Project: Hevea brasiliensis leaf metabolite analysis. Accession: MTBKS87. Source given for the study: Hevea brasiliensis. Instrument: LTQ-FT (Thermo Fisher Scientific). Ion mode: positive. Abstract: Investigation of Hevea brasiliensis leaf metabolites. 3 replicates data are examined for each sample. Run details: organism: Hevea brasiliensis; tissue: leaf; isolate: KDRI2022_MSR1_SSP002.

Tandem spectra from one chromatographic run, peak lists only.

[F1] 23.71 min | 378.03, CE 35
309.95   100

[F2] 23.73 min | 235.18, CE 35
86.11   100

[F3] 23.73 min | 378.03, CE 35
309.97   100

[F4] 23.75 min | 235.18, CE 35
86.10   100

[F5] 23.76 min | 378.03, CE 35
309.96   100

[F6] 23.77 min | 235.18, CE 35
86.11   100

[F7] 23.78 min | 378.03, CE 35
309.99   100

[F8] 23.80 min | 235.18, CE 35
86.11   100

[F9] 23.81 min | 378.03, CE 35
309.96   100

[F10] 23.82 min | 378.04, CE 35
309.95   100

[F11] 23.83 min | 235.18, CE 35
86.09   100

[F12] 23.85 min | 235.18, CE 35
86.10   100

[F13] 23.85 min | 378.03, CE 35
309.96   100

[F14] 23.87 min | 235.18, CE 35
86.12   100

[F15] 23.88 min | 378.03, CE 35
309.96   100

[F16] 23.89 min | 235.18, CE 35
86.10   100

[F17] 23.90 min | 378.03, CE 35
309.96   100

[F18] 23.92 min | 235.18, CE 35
86.10   100

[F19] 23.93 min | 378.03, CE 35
309.98   100

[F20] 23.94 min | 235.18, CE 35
86.10   100

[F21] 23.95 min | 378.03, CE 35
309.96   100

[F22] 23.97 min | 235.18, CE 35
86.09   100

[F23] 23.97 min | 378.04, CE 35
309.99   100

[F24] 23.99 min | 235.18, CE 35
86.11   100

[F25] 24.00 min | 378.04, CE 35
309.98   100

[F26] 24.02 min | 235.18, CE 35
86.10   100

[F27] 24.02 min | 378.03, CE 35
309.98   100

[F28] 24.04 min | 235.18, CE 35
86.10   100

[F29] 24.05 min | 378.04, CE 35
309.99   100

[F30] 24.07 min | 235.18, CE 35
86.09   100
